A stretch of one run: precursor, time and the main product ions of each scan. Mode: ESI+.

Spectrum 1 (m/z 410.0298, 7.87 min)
m/z 249.0761 / 100, 181.0134 / 61, 219.0658 / 47, 253.9876 / 21, 271.9991 / 11, 209.0442 / 8, 221.0438 / 6, 340.4084 / 6, 226.0467 / 5, 181.9666 / 5, 81.0698 / 4, 236.1316 / 4, 111.9243 / 4

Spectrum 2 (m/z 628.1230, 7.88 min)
m/z 469.9934 / 100, 325.9725 / 47, 271.9986 / 29, 253.9874 / 25, 307.9627 / 24, 488.0048 / 17, 526.0530 / 9, 299.9913 / 7, 281.9805 / 7, 441.9595 / 6, 470.0622 / 6, 452.0206 / 5, 163.0687 / 4, 107.0532 / 4

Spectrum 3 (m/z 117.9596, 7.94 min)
m/z 58.0649 / 100, 59.0728 / 62, 76.9327 / 2

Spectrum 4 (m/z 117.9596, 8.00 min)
m/z 58.0653 / 100, 59.0732 / 62, 76.9333 / 2

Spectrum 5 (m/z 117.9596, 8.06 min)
m/z 58.0650 / 100, 59.0728 / 60, 76.9328 / 2

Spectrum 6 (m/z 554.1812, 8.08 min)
m/z 147.0439 / 100, 131.0490 / 23, 287.0560 / 11, 391.1189 / 10, 304.0822 / 5, 119.0489 / 4, 408.1454 / 4, 305.0664 / 4, 91.0540 / 2

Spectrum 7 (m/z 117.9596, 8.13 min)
m/z 58.0650 / 100, 59.0728 / 61, 76.9328 / 2

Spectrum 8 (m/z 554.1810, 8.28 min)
m/z 147.0439 / 100, 391.1184 / 38, 131.0490 / 26, 287.0560 / 16, 203.0340 / 16, 408.1468 / 13, 227.0337 / 8, 305.0666 / 8, 269.0456 / 5, 331.0454 / 5, 119.0491 / 4, 190.2365 / 3

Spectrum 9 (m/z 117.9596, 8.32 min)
m/z 58.0649 / 100, 59.0728 / 61

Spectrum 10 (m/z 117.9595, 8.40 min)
m/z 58.0649 / 100, 59.0728 / 63, 76.9328 / 2

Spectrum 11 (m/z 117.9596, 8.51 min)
m/z 58.0653 / 100, 59.0732 / 63

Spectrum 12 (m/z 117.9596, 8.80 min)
m/z 58.0649 / 100, 59.0728 / 61, 76.9328 / 2

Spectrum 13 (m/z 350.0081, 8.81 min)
m/z 239.9721 / 100, 257.9826 / 80, 133.1042 / 29, 132.9955 / 22, 115.0937 / 22, 266.9963 / 21, 214.9649 / 18, 288.9663 / 14, 233.9980 / 13, 105.0731 / 13, 270.9560 / 12, 171.1200 / 11, 212.9498 / 11, 248.9865 / 10, 143.0886 / 10, 239.0019 / 9, 224.9864 / 9, 87.0622 / 8, 294.9926 / 7, 151.0390 / 6, 135.0835 / 6, 280.9740 / 5, 208.9918 / 5, 245.9974 / 5, 130.9812 / 5, 160.9757 / 4, 72.0255 / 4, 79.9760 / 4, 266.9637 / 4, 68.9978 / 4

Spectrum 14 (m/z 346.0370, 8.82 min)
m/z 266.9593 / 100, 256.9898 / 99, 201.0549 / 47, 284.9698 / 35, 290.9958 / 31, 323.0224 / 28, 305.0123 / 25, 208.9532 / 19, 272.9840 / 16, 341.0338 / 8, 274.9985 / 8, 250.9637 / 7, 263.0003 / 6, 314.9249 / 6, 227.9231 / 5, 216.9960 / 5

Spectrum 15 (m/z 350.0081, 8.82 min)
m/z 257.9821 / 100, 133.1042 / 31, 132.9952 / 25, 288.9655 / 23, 266.9962 / 18, 143.0881 / 12, 105.0728 / 11, 239.9712 / 10, 214.9646 / 10, 294.9904 / 9, 171.1200 / 9, 224.9857 / 8, 135.0831 / 8, 212.9486 / 8, 239.0000 / 7, 270.9560 / 7, 263.0002 / 7, 280.9742 / 6, 281.0084 / 6, 232.9748 / 6, 264.0094 / 6, 226.9640 / 6, 233.9989 / 6, 208.2133 / 4

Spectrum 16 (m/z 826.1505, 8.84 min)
m/z 576.0734 / 100, 575.0656 / 98, 517.0595 / 61, 543.0387 / 51, 520.0105 / 49, 521.0183 / 24, 548.0771 / 13, 519.0036 / 13, 460.9964 / 11, 345.0060 / 10, 546.0601 / 10, 561.0495 / 8, 516.0490 / 6, 538.0204 / 6, 494.0301 / 6, 544.0464 / 6, 529.0272 / 5, 504.0194 / 5, 488.0560 / 5, 492.0135 / 4, 485.0276 / 4, 508.0433 / 3, 464.9507 / 3, 515.0419 / 3, 131.0494 / 2, 557.0564 / 2, 195.0429 / 2, 486.9763 / 2, 241.0481 / 2, 502.0308 / 2, 510.0292 / 2, 489.0608 / 2

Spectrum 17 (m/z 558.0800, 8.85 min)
m/z 502.0065 / 100, 131.0485 / 25, 326.9953 / 18, 83.0486 / 16, 424.9785 / 16, 442.9898 / 7, 474.0076 / 6, 324.9992 / 5, 520.0208 / 5, 358.0132 / 5, 309.0016 / 4, 501.0081 / 4, 369.0246 / 4, 543.0442 / 3, 248.9688 / 3, 481.0388 / 3, 217.0506 / 3, 345.0070 / 3

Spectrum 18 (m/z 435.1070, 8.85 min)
m/z 286.0425 / 100, 285.0393 / 50, 288.0581 / 24, 131.0486 / 20, 390.1049 / 16, 287.0552 / 16, 132.0520 / 12, 314.0376 / 11, 258.0475 / 11, 257.0435 / 10, 362.1112 / 5, 286.0058 / 5, 313.0332 / 5, 304.0555 / 5, 276.0581 / 5, 193.0133 / 4, 177.0176 / 4, 178.0220 / 4, 244.0329 / 3, 348.0907 / 3, 313.9992 / 3

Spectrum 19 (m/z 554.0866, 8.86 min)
m/z 442.9643 / 100, 441.9614 / 38, 499.0271 / 17, 379.9930 / 17, 83.0490 / 16, 439.0066 / 15, 440.0137 / 13, 460.9758 / 11, 378.9889 / 10, 411.0115 / 8, 422.0031 / 7, 406.9791 / 5, 453.0225 / 5, 483.9999 / 4, 420.9969 / 4, 459.9706 / 4, 410.0079 / 3, 202.0579 / 3, 217.0483 / 3, 137.0236 / 3, 467.0017 / 3, 498.0266 / 3, 414.9720 / 3, 84.0524 / 3, 438.0030 / 2, 201.0541 / 2, 540.0591 / 2, 465.9888 / 2, 358.9804 / 2

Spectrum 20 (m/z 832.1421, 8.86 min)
m/z 576.0696 / 100, 575.0621 / 87, 517.0578 / 55, 543.0372 / 46, 520.0073 / 46, 505.0180 / 35, 561.0428 / 17, 581.0488 / 12, 562.0406 / 11, 345.0028 / 11, 130.0081 / 9, 157.1712 / 7, 109.9700 / 7, 125.1682 / 6, 119.8382 / 5, 119.8493 / 5

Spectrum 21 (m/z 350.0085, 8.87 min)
m/z 326.9948 / 100, 239.9715 / 45, 257.9820 / 42, 345.0056 / 21, 133.1040 / 18, 115.0932 / 17, 143.0888 / 8, 105.0724 / 8, 233.9970 / 6, 171.1199 / 5, 245.9982 / 4, 308.9831 / 4, 262.9992 / 4, 224.9677 / 4, 87.0624 / 3, 209.9618 / 3

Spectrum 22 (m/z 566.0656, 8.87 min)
m/z 131.0499 / 100, 566.0678 / 41, 358.9876 / 26, 384.9679 / 24, 489.0279 / 14, 329.0103 / 12, 435.0174 / 10, 103.0546 / 9, 326.9958 / 8, 312.0102 / 8, 447.0196 / 7, 328.0009 / 7, 310.9999 / 7, 250.9650 / 6, 460.9965 / 6, 463.0152 / 6, 309.9975 / 5, 281.9987 / 5, 385.4016 / 5, 346.0150 / 5, 471.0232 / 4, 407.0274 / 4, 379.7589 / 4, 523.0441 / 4, 223.0886 / 3, 132.0299 / 3

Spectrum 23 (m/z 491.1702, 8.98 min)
m/z 187.0753 / 100, 315.0498 / 93, 219.0652 / 66, 283.0239 / 55, 339.0858 / 41, 147.0439 / 18, 297.0396 / 17, 237.0765 / 8, 371.1136 / 5, 219.1022 / 5, 183.0282 / 5, 339.1265 / 4, 131.0859 / 4, 159.0805 / 3, 249.0391 / 3, 309.0396 / 3, 169.0650 / 3, 273.0748 / 3, 175.0754 / 3, 239.0334 / 2, 245.0811 / 2, 214.9628 / 2, 114.0094 / 2

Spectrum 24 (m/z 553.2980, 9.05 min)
m/z 553.2991 / 100, 147.0439 / 37, 148.0472 / 13, 391.2445 / 11, 259.0790 / 11, 483.2198 / 8, 331.0996 / 7, 201.0369 / 6, 203.0532 / 6, 268.8468 / 4, 110.1431 / 4, 72.9264 / 4

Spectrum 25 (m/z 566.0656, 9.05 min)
m/z 566.0645 / 100, 131.0491 / 20, 489.0256 / 11, 384.9641 / 9, 358.9851 / 6, 329.0117 / 3, 435.0162 / 3, 462.0032 / 3, 312.0071 / 2, 463.0108 / 2, 328.0039 / 2, 326.9940 / 2, 460.9954 / 2, 309.9918 / 2, 346.0122 / 2, 250.9646 / 2, 281.9973 / 2, 447.0151 / 2, 103.0537 / 2, 284.0136 / 2, 436.0217 / 2, 362.9941 / 2, 524.0520 / 1, 483.0530 / 1, 460.0203 / 1, 454.0346 / 1, 323.6811 / 1, 366.7077 / 1, 514.9815 / 1

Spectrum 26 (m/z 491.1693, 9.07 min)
m/z 187.0755 / 100, 315.0506 / 88, 219.0654 / 65, 283.0244 / 55, 339.0865 / 47, 297.0403 / 27, 147.0441 / 12, 183.0298 / 11, 371.1132 / 7, 237.0760 / 7, 397.2017 / 5

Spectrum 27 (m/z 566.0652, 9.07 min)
m/z 550.0703 / 100, 454.0339 / 63, 312.0077 / 50, 329.0112 / 47, 311.0192 / 45, 436.0244 / 28, 131.0486 / 27, 346.0123 / 22, 473.0304 / 20, 549.0614 / 20, 347.0200 / 19, 463.0103 / 19, 358.9835 / 17, 328.0023 / 11, 407.0205 / 11, 522.0756 / 10, 435.0143 / 9, 446.0067 / 9, 313.0158 / 9, 418.0155 / 9, 222.0673 / 8, 281.9979 / 8, 239.0696 / 8, 293.9977 / 7, 284.0130 / 5, 449.0289 / 5, 250.9627 / 5, 237.9556 / 5, 297.9917 / 4, 326.9970 / 4, 420.0278 / 4, 551.0763 / 3, 350.0234 / 3, 464.0151 / 3, 370.0116 / 3, 504.0605 / 3

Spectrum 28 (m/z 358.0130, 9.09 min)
m/z 237.9562 / 100, 210.0676 / 50, 284.0139 / 25, 256.0181 / 16, 312.0084 / 13, 228.0235 / 11, 255.9669 / 10, 230.9599 / 9, 266.0028 / 6, 238.0077 / 6, 197.9600 / 5, 316.0033 / 5, 260.9715 / 5, 297.9947 / 5, 283.0062 / 5, 215.9712 / 4, 219.9469 / 4, 330.0177 / 4, 181.9662 / 4, 287.0005 / 4, 182.0735 / 3, 248.9695 / 3, 240.0237 / 3, 225.9569 / 2, 115.9643 / 2, 228.9798 / 2, 202.9644 / 2

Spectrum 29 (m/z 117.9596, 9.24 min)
m/z 58.0650 / 100, 59.0728 / 61, 76.9329 / 2

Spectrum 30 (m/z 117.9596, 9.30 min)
m/z 58.0653 / 100, 59.0732 / 60

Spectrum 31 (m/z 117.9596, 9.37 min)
m/z 58.0649 / 100, 59.0727 / 62

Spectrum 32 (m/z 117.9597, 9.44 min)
m/z 58.0650 / 100, 59.0728 / 64

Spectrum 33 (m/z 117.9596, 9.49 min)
m/z 58.0649 / 100, 59.0727 / 62

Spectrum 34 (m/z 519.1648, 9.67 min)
m/z 351.0495 / 100, 83.0487 / 48, 287.0188 / 43, 312.9978 / 33, 131.0486 / 6, 369.0603 / 4, 391.0834 / 3, 455.1152 / 3, 351.0988 / 3, 349.0719 / 2, 93.9811 / 2, 367.8875 / 2

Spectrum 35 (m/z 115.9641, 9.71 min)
m/z 58.0650 / 100, 59.0728 / 62

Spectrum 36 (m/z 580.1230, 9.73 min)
m/z 467.9993 / 100, 376.9959 / 27, 524.0615 / 21, 83.0490 / 19, 451.0333 / 17, 486.0097 / 15, 450.0250 / 12, 439.9681 / 10, 433.0228 / 7, 509.0332 / 6, 378.0034 / 6, 422.0293 / 5, 201.0549 / 4, 217.0500 / 4, 504.0220 / 4, 457.9785 / 3, 403.9831 / 3, 406.0354 / 3, 477.0112 / 3, 565.1022 / 3, 137.0234 / 3, 478.0184 / 2, 219.0657 / 2, 404.9886 / 2

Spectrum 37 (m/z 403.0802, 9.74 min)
m/z 265.0007 / 100, 282.9754 / 86, 300.9861 / 67, 260.9697 / 66, 278.9805 / 65, 321.0273 / 56, 222.9902 / 55, 290.9807 / 52, 237.0061 / 47, 270.0028 / 44, 251.9923 / 41, 292.9961 / 38, 221.0109 / 37, 339.0381 / 36, 293.0327 / 32, 246.9908 / 32, 274.9860 / 31, 250.9853 / 28, 210.9537 / 28, 131.0000 / 26, 308.9908 / 23, 249.0063 / 18, 226.9854 / 18, 267.0167 / 15, 311.0064 / 15, 239.0215 / 15, 324.0128 / 13, 247.9983 / 13, 323.0065 / 12, 302.9995 / 12, 266.0088 / 12, 262.9859 / 12, 295.0125 / 12, 283.0107 / 12, 284.9899 / 12, 337.0225 / 12

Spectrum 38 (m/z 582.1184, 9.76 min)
m/z 469.9923 / 100, 378.9898 / 20, 526.0551 / 20, 83.0486 / 16, 452.0186 / 14, 441.9612 / 13, 453.0280 / 11, 488.0021 / 6, 435.0165 / 6, 201.0541 / 5, 379.9977 / 4, 511.0247 / 4, 424.0302 / 4, 137.0230 / 3, 408.0314 / 3, 425.0317 / 3, 567.0973 / 3, 479.0112 / 3, 405.9805 / 3, 462.0070 / 2, 119.8705 / 2, 118.9124 / 2, 406.9820 / 2, 415.0954 / 2, 117.9632 / 2, 94.9415 / 2

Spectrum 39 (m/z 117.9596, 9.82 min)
m/z 58.0649 / 100, 59.0727 / 62

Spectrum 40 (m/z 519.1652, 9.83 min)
m/z 331.0090 / 100, 435.0714 / 49, 312.9988 / 44, 369.0616 / 27, 473.1233 / 12, 131.0491 / 12, 417.0668 / 8, 168.8017 / 4, 150.1196 / 4, 163.8441 / 4, 76.8954 / 4

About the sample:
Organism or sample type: Piper
Mass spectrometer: Orbitrap ID-X
Preparation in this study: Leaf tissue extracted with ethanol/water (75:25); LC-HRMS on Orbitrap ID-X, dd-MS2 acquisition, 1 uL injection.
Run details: method: LC-HRMS Orbitrap ID-X, dd-MS2, 1 uL injection; material: leaf; extract: ethanol/water 75:25
Data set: Piper Plants LC-HRMS Screening
Accession: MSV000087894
